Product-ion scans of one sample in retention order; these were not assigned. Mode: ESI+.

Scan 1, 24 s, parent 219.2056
mz:
217.1046 201.1185 211.1145 176.1176 201.0207 187.0423 208.9977 217.1446 114.0887 173.1246 175.0809 132.0982 114.9746 177.0003
INTENSITY:
999 555 527 435 407 398 398 361 351 342 342 324 305 287

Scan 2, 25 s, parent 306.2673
mz:
219.1350 288.1546 218.0634 143.0776 147.0755 132.0975 289.1640 157.1231 209.0755 96.0521 260.1415 121.9586 229.9903 130.9957 175.0757 271.0564 112.1101 159.0847 102.0501 230.0283 176.1146 195.0982 258.1076 229.1070 172.0114 218.0898 198.1534 153.1503
INTENSITY:
999 555 484 420 412 389 380 365 365 349 341 333 325 317 317 317 309 309 301 301 293 285 238 214 182 119 103 95

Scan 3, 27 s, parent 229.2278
mz:
113.9655 227.0987 198.1235 154.9804 187.0233 211.1377 97.9669 182.0471 199.0032 116.0698 167.0706 208.1328 211.1088 227.0665 143.9930 167.8405 171.1382 170.9326 129.9479 125.0567 209.0611 168.9922 200.9784 192.1797 209.0093 179.0419 97.0062 214.9131 211.1637 130.0410 211.0047
INTENSITY:
999 942 609 563 563 563 528 528 528 505 505 505 505 482 471 459 448 436 425 402 402 390 368 344 333 310 287 241 184 92 92

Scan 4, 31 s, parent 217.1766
mz:
215.1671 115.0024 154.9260 91.0543 215.0883 132.0981 212.9197 130.9935 109.0968 195.0176 100.9855
INTENSITY:
999 735 693 638 527 500 485 444 430 430 277

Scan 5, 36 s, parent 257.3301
mz:
222.9863 223.0517 110.0675 239.1418 255.1274 178.9755 166.9767 216.9924 240.1583 255.7826 183.9045 149.0899 243.1184 195.9609 199.0874 81.0447
INTENSITY:
999 916 883 799 799 749 683 683 633 633 616 566 566 516 500 283

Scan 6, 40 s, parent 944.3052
mz:
638.9969 633.7364 770.0314 424.0213 656.3762 859.0325 578.8704 911.9076 721.8708 830.8654 889.1103 426.7957 701.7563 424.9519 226.0694 663.4711 509.1019 852.8442 885.7493 728.6710 801.9333 852.8849 791.7163
INTENSITY:
999 810 792 754 716 697 678 678 641 641 641 622 603 565 527 509 433 433 396 320 283 245 113

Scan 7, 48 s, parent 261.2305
mz:
206.0569 120.0740 132.0981 241.0935 244.1246 245.0925 214.9745 160.1331 255.8716 215.1409 223.1914
INTENSITY:
999 897 734 734 734 734 673 652 591 571 489

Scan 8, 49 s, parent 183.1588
mz:
141.9585 181.0687 113.9635 163.0191 97.9664 126.9622 165.0502 114.9553 111.9628 119.9389 143.9334
INTENSITY:
999 258 244 230 220 220 220 206 188 160 136

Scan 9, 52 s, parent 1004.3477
mz:
943.9971 724.3476 700.1437 320.9854 319.3085 925.5919 716.0387 316.0174 432.8223 903.8610 397.9293 861.3137 677.4382 945.0333 366.7740 825.3849 944.0466 945.6769 944.9821 772.8992 934.3906 333.2824 795.9260
INTENSITY:
999 500 396 388 344 344 327 319 310 310 301 293 284 284 276 276 276 267 258 207 172 52 52

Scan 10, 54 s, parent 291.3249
mz:
160.1290 273.2211 186.0152 75.9624 160.1507 161.0610 161.1327 180.9909 221.8912 142.1235 229.0077 243.0594 274.2172 244.9523 258.8563 101.0575 132.0615 158.1099 257.1846 273.1539 204.0480 118.9384 276.2639 162.9961
INTENSITY:
999 457 298 249 229 214 214 214 214 209 209 204 204 194 179 169 169 164 164 149 144 134 134 104

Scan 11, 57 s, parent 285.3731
mz:
193.9953 112.0259 149.1336 239.0198 141.0451 181.1489 103.0739 216.2045 241.9562 112.1165 243.9288 226.2338 128.9902 109.0968 159.1374 104.0743 146.1284 99.0770 146.9715 177.1619 247.2444 201.1821 210.9152 244.2054 187.1677 117.0881 95.0815 108.9763 192.9723 197.0459 211.9510 229.2065 283.1040 130.9958 260.1769 280.1370
INTENSITY:
999 705 705 705 658 635 623 623 623 611 611 599 588 564 553 541 541 529 529 529 506 482 482 470 458 447 435 435 423 423 412 400 400 388 388 376

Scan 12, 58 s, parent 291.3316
mz:
160.1316 142.1224 229.0228 151.9142 100.0718 207.0663 122.0971 140.1037 77.0117 260.1288 243.0159 133.9663 273.2162 273.1013 289.2152 253.1923 243.0439 289.0457 208.9777 155.9456 170.1687 224.7577 140.8821
INTENSITY:
999 707 324 297 259 259 248 248 238 238 216 211 205 194 194 184 178 162 135 119 103 76 70

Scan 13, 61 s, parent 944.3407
mz:
934.4876 880.8399 827.5583 205.0892 717.4075 881.4483 942.0149 345.2262 788.8906 797.9030 856.9391 817.6909 871.0992 890.8605 633.0146 903.5496 921.9931 645.7440 927.8389 800.8397 853.4710 830.3713 396.9255
INTENSITY:
999 835 753 720 720 622 557 540 540 540 475 442 409 409 376 376 376 344 327 295 295 213 98

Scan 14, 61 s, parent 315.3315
mz:
223.0516 157.0882 221.0290 299.2733 220.9851 268.0737 313.1691 255.2322 141.0096 227.0516 141.8213 298.1693
INTENSITY:
999 938 877 816 796 612 571 530 510 449 408 184

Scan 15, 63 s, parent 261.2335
mz:
132.0977 198.1118 223.0576 189.0891 117.0041 244.1178 245.0956 223.0368 243.1277 148.0615 153.0568 243.1649 186.9826 160.9020 185.1018 159.0873 246.0841 197.2526 174.9020 157.0085 194.9899 219.0313 227.1536 130.0433 229.2246 215.7893 154.9879
INTENSITY:
999 905 509 490 471 471 443 434 434 414 414 414 405 368 349 330 311 301 292 273 264 245 245 207 160 113 57

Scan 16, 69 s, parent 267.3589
mz:
177.0037 194.0047 201.1281 109.0968 98.9720 183.0985 132.0318 153.1257 188.0616 206.8603 265.1108 110.1050 213.9517 123.0797 175.0257 205.9597 159.1124 181.0739 219.0107
INTENSITY:
999 423 350 328 314 314 306 306 306 306 284 277 262 255 241 233 219 219 139

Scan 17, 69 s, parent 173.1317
mz:
115.0302 171.0613 132.0021 158.1149 126.0624 156.0997 114.0921 140.1014
INTENSITY:
999 867 852 794 720 720 602 426

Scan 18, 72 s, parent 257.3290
mz:
223.0486 142.9800 101.9054 195.9524 149.0158 217.0245 96.0249 116.9632 168.0881 239.1447 126.9733 213.9138 240.0842 243.1307 200.1528 166.9524
INTENSITY:
999 797 724 695 680 666 594 565 565 550 492 492 463 463 406 188

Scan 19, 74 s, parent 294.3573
mz:
160.1312 161.1337 176.9738 142.1182 91.0504 177.1274 133.9317 286.8138 193.9991 183.0984 98.1245 177.0691 121.0111 224.8829 235.9918 180.0658 150.8687 237.0078 228.0120
INTENSITY:
999 556 185 151 148 148 144 144 137 134 130 130 124 124 120 117 113 72 48

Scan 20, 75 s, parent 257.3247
mz:
193.0026 174.9940 241.1675 237.2285 148.9683 240.1519 239.1461 223.0485 255.1685 195.1676 235.8023 130.9957
INTENSITY:
999 835 657 629 548 520 506 493 424 356 356 137

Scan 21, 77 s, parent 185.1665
mz:
141.9560 183.0957 120.9192 132.9732 102.9305 137.1122 126.9598 155.0275 148.9295 142.9538 145.9264 156.1345 113.9613 182.9557 143.0681 106.1428 141.0427 146.9401
INTENSITY:
999 663 551 422 413 413 405 362 319 293 293 293 284 276 215 103 69 52

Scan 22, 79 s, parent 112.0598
mz:
112.0260 111.0539 111.1536 112.5278
INTENSITY:
999 864 269 154

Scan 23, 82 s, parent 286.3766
mz:
112.0229 164.9837 220.7456 126.1339 142.9777 181.1650 239.0081 234.9294 238.0138 284.0003 201.1817 225.1077 135.1111 228.2105 246.0248 111.1200 253.1828 191.9785 195.0649 282.3361 223.1587 277.7344 228.2375 241.1491
INTENSITY:
999 842 842 806 771 771 771 737 737 737 719 719 701 684 684 666 666 649 614 596 526 526 456 386

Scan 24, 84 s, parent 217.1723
mz:
174.9915 215.0854 130.0070 128.0113 170.0805 176.9316 148.1027 198.9106 198.9695 152.1424
INTENSITY:
999 882 862 784 745 725 666 647 627 372

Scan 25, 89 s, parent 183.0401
mz:
159.9631 141.9582 167.1169 142.9633 181.0789 143.9572 165.0858 118.9362 93.0665 181.1649 171.8992
INTENSITY:
999 954 766 533 522 500 422 377 344 322 167

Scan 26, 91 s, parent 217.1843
mz:
194.0297 153.0863 110.0988 128.9835 174.9836 155.9431 197.1353 169.9819 198.0667 177.0322
INTENSITY:
999 959 879 839 819 779 779 679 659 639

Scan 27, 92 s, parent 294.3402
mz:
160.1320 140.1086 260.9352 189.0701 91.0487 161.1268 276.2179 107.0798 162.9124 221.1628 98.8514 264.9879 250.9463 265.0235 142.1201 205.1326 137.1123 222.9300 235.9066 161.1470 165.0503 166.0795 216.8547 131.8856
INTENSITY:
999 171 168 158 154 148 144 137 137 134 131 131 124 121 117 117 114 114 114 107 104 104 97 94

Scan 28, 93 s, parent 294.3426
mz:
160.1317 161.1305 77.9559 274.2225 292.0814 118.0634 125.8480 175.0363 221.8349 229.1915 142.1177 166.0922 190.9983 235.0850 121.0791 113.8764 254.8668 207.0693 232.0834 237.0110 205.0926 248.1110 172.0793 237.1029 282.0687 251.2205 124.0441 206.9977 219.1138 123.0422 237.2194 275.2364 163.1435 215.9355 217.1418 171.9723
INTENSITY:
999 287 95 85 83 82 82 82 82 82 80 80 80 80 77 75 73 72 72 72 69 69 65 64 64 62 60 60 59 57 57 55 54 54 52 51

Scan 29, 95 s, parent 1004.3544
mz:
943.9881 328.8474 849.2911 339.1383 946.6808 499.7791 553.9058 567.4182 203.0658 946.9992 383.0862 718.4261 750.1505 768.3918 864.5051 905.7224 982.3547 698.6124 944.9838 945.0401 347.9416 517.7763 368.0059 877.8840 569.5389 585.3174 442.0236 951.1370 853.4655
INTENSITY:
999 272 246 241 241 235 220 214 209 209 204 199 188 188 188 178 167 162 152 152 136 115 105 99 94 94 78 58 31

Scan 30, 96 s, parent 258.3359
mz:
181.1410 181.8756 198.0417 187.9691 227.2438 185.0045 218.9314 164.9123 256.1202 252.1140 245.9251
INTENSITY:
999 999 999 879 679 619 619 600 439 300 120

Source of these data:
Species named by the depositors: Homo sapiens
Acquired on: maXis
Project: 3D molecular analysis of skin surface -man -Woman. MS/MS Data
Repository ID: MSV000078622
